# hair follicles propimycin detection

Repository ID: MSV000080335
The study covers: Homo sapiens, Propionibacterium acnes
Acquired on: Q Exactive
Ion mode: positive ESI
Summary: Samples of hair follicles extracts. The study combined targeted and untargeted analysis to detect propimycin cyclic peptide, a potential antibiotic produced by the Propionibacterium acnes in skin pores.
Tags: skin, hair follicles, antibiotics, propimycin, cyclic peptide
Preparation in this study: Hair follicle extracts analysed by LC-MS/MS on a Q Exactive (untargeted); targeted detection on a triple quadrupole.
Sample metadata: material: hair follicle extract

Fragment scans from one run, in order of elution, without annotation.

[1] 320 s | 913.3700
499.164 100
500.167 27
471.169 24
161.012 17
143.002 16
185.012 15
453.158 12
277.074 12
251.059 9
472.172 7
203.023 7
365.091 7
98.976 6
295.085 5
116.986 5
259.064 5
454.163 4
489.180 4

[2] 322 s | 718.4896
304.284 100
305.287 21
256.268 13
302.268 9
303.272 9
122.081 4
257.267 3

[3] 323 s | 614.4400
200.237 100
119.086 95
135.080 18
201.241 17
120.089 11
85.101 4
415.212 4
200.211 3
107.087 3
281.142 3

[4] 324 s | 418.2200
119.086 100
120.089 70
121.092 18
135.080 3

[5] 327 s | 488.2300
419.178 100
420.181 23
442.194 20
437.188 19
401.166 15
119.086 14
421.176 6
443.198 5
438.192 5
402.170 4
424.181 4
419.125 4
365.155 4
419.100 3

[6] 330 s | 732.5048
318.300 100
319.303 22
300.289 21
282.279 19
301.292 4
283.282 3

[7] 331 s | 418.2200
119.086 100
120.089 66
121.092 18
135.080 4

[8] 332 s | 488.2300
419.177 100
401.167 33
420.181 27
119.086 22
437.188 17
442.193 15
402.170 6
365.154 5
421.181 5
438.191 5
135.080 4
443.196 4
424.184 4

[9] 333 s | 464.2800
215.128 100
464.279 85
271.190 57
125.096 17
97.101 15
216.131 13
272.193 11
220.112 5
83.086 5
189.112 5
107.085 4
194.097 3
419.176 3

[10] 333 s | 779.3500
419.178 100
779.350 88
437.193 79
645.276 64
367.246 58
119.086 34
646.281 28
529.213 28
401.166 24
511.203 21
420.180 20
512.214 9
366.303 8
530.228 4
438.201 4
173.014 3
365.151 3
647.282 3

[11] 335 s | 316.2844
300.289 100
268.263 97
282.279 96
75.064 93
298.273 58
280.263 56
256.263 49
88.076 46
95.086 40
81.070 33
286.273 32
86.060 31
106.086 29
83.086 25
97.101 23
252.268 23
109.101 23
269.266 22

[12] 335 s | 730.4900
316.284 100
318.300 36
317.288 21
437.194 16
119.086 15
316.231 11
268.263 8
300.289 6
282.280 6
298.273 6
75.064 5
280.263 5
316.249 4
438.205 3
520.411 3

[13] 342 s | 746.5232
332.316 100
333.319 22
314.305 17
296.294 16
184.073 7
437.193 5
332.279 5
315.309 4
332.260 3
284.295 3
297.303 3

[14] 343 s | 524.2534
451.164 100
331.130 40
395.102 28
452.168 25
387.193 18
433.154 16
377.092 13
165.031 10
175.018 8
332.134 8
396.105 7
83.049 6
434.158 5
388.197 5
275.072 5
117.010 5
339.040 4
321.029 4

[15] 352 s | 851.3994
437.193 100
184.073 48
438.197 29
86.096 5
439.199 5

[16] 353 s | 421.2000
421.199 100
349.097 85
405.159 26
293.033 24
175.015 14
350.100 10
399.138 5
119.026 5
406.162 5
83.049 4
363.335 4
126.053 4
318.276 3

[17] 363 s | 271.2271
95.086 100
81.070 75
109.101 68
85.101 64
271.229 63
97.101 53
83.086 50
255.232 50
217.195 48
99.080 42
113.096 40
123.117 36
121.101 35
254.284 34
111.117 30
235.206 26
135.117 23
147.117 23

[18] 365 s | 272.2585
95.086 100
255.231 83
85.101 82
81.070 63
109.101 63
244.264 62
254.247 55
90.055 54
97.101 46
123.117 44
83.086 33
121.101 30
254.285 25
217.195 25
111.117 23
127.112 22
113.097 20
256.235 19

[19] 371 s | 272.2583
244.263 100
254.248 40
90.055 35
245.266 21
85.101 19
95.086 15
81.070 13
109.102 11
255.252 9
97.102 6
83.086 6
215.168 6
123.117 6
111.117 5
121.101 4
135.119 4
217.198 4
161.135 4

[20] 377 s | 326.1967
171.014 100
303.180 54
237.097 53
296.294 47
304.182 17
155.019 17
172.014 12
221.102 12
238.098 12
153.003 10
310.310 8
173.009 5
219.086 5
95.086 4
305.178 4
285.169 4
297.297 3
239.094 3

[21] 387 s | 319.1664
319.167 100
109.102 5
81.071 3
95.086 3
123.118 3
277.216 2
135.118 2
303.235 2
136.113 2
85.102 2
189.151 2
111.081 2
97.102 2
89.061 1
269.860 1

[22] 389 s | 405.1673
133.065 100
405.167 45
233.117 36
83.049 23
134.068 12
234.121 8
337.235 7
90.977 5
337.179 5
187.112 4
184.073 4
140.038 3

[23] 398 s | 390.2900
149.023 100
192.081 19
262.178 18
167.034 11
261.206 8
355.285 7
302.208 7
150.027 6
81.019 3
263.181 3

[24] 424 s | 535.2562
329.089 100
535.256 23
330.092 18
347.099 4

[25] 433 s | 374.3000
374.303 100
194.096 18
333.146 3
102.091 1
81.071 1
368.359 1
95.087 1
194.072 1
311.298 1

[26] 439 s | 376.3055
376.307 100
194.096 19
195.100 3
102.091 1

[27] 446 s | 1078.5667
119.085 100
133.065 16
531.274 11
120.089 9
263.127 7
532.277 4

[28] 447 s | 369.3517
147.117 100
161.133 87
109.101 70
95.086 70
135.117 67
81.070 55
175.148 38
123.117 36
149.133 31
121.101 30
133.101 29
119.086 28
107.086 28
83.086 28
93.070 23
105.070 23
215.180 23
97.101 22

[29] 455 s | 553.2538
553.256 100
142.939 39
419.182 8
144.934 3
420.186 2
264.268 2
119.085 2
250.253 2
95.086 1
278.284 1
81.070 1

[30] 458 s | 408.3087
81.019 100
250.178 90
94.026 42
266.172 28
221.175 25
178.120 17
164.105 16
251.181 14
206.152 14
150.089 13
192.136 11
236.162 11
136.073 11
108.042 9
248.162 8
122.058 7
267.176 6
222.179 5

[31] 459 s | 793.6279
250.178 100
81.019 61
266.172 36
236.162 34
221.175 34
94.026 24
251.181 15
206.152 13
150.089 12
164.105 12
362.303 12
178.120 11
406.293 10
192.136 9
222.181 8
220.167 8
136.073 8
248.162 7

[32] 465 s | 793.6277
250.178 100
81.019 76
221.175 48
236.162 37
94.026 30
266.172 26
251.181 15
206.152 15
178.120 14
150.089 13
164.105 13
362.303 12
220.167 11
192.136 10
222.180 9
136.073 9
108.042 7
248.162 7

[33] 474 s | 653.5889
117.037 100
95.016 26
135.047 17
637.342 8
95.086 6
99.026 5
653.590 5
353.188 5
81.070 4
165.031 4
447.346 4
109.101 4
97.101 4
581.263 3
96.995 3
77.006 3
638.345 3
85.101 3

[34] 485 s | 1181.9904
615.496 100
589.480 43
616.497 35
590.483 15

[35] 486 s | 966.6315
259.169 100
260.172 19
203.107 14

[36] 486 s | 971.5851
971.586 100
529.277 9
693.397 8
694.402 6
443.241 6
369.204 6
385.198 5
719.414 5
301.177 4
219.174 3
530.281 3
720.431 2
459.244 2
259.173 2
444.252 2
489.255 2
165.054 2
370.213 2

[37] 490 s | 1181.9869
615.496 100
589.480 48
616.497 38
590.483 17
617.495 3

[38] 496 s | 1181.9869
615.496 100
589.480 49
616.498 37
590.484 17
617.500 4

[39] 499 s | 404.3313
404.331 100
194.096 26
195.100 4

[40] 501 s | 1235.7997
643.293 100
615.496 39
644.296 34
616.497 15
645.298 4

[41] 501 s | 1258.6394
621.310 100
509.185 71
223.052 63
279.114 39
622.314 34
453.122 32
565.248 28
271.205 25
335.176 23
510.188 17
215.143 15
397.060 10
241.062 10
566.251 9
433.154 9
159.080 7
454.126 7
297.124 6

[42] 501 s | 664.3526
621.310 100
622.314 47
223.052 30
509.185 28
279.114 15
433.154 14
565.248 14
510.189 12
453.123 11
335.177 10
147.117 9
271.205 9
215.143 7
623.316 6
566.251 6
244.997 6
224.055 5
241.062 5

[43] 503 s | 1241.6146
621.311 100
622.314 34
509.185 27
223.052 22
433.154 18
279.114 15
453.123 12
565.248 10
271.205 8
335.177 7
147.117 7
510.187 7
244.997 6
215.143 5
377.091 4
83.049 4
397.061 4
321.028 3

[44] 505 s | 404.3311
404.331 100
194.096 28
195.100 5

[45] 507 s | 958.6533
621.311 100
223.052 54
509.186 51
622.314 39
453.123 25
279.114 24
565.249 23
335.177 16
271.205 16
433.154 14
510.189 13
215.143 10
241.062 9
147.117 8
566.253 7
397.060 7
159.081 6
224.056 5

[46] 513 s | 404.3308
404.331 100
194.096 27
195.100 5
149.025 1

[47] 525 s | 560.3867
363.172 100
307.109 52
419.235 48
475.297 33
251.047 31
364.176 26
420.238 17
476.302 11
308.112 10
95.086 5
363.129 5
252.050 4
81.070 4
109.102 4
97.102 3

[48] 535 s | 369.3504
147.117 100
161.133 79
109.101 71
324.325 70
95.086 66
135.117 57
81.070 57
149.133 34
123.117 32
97.101 31
83.086 31
121.101 27
175.148 25
133.101 25
107.087 25
215.180 22
325.328 22
119.086 21

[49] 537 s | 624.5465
606.620 100
95.087 89
81.071 83
283.268 77
339.297 73
109.103 60
624.553 55
607.623 55
121.103 43
255.236 42
97.103 42
236.237 41
83.087 38
237.241 36
135.119 35
325.281 29
299.263 25
340.364 23

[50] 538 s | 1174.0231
619.527 100
577.481 77
620.531 43
578.484 29
576.497 11
621.546 4

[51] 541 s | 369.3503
147.117 100
161.133 83
95.086 67
109.101 66
135.117 63
324.326 59
81.070 54
83.086 38
175.148 36
149.133 33
123.117 32
97.101 28
121.101 26
107.086 25
133.101 23
189.167 21
215.180 20
119.086 20

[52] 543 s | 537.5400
282.278 100
281.295 23
283.282 21
299.305 19
310.309 7
95.086 4
264.268 3

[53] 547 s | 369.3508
147.117 100
161.133 80
95.086 72
109.101 67
135.117 57
324.326 57
81.070 55
175.148 32
121.101 32
149.133 32
83.086 28
133.101 27
123.117 26
97.101 25
119.087 23
107.087 20
111.117 19
93.070 19

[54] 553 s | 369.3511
147.117 100
161.133 88
135.117 67
109.101 66
95.086 63
81.070 57
324.326 44
175.148 36
83.086 31
149.133 29
121.101 27
123.117 27
119.086 25
133.103 24
97.101 24
215.180 23
107.086 23
259.242 20

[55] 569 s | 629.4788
474.313 100
586.438 51
530.375 47
418.251 42
475.317 36
531.380 22
587.442 22
362.188 20
419.254 13
306.126 9
363.191 5
476.317 4
588.457 3
81.071 3

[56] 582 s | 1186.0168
617.512 100
591.496 50
618.514 41
592.499 17
619.531 4
313.278 4

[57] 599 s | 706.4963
495.266 100
439.203 55
551.328 47
607.391 40
496.269 37
663.453 28
383.141 27
608.394 20
552.332 20
440.207 17
664.457 15
327.077 11
384.144 7
609.399 4
497.271 3
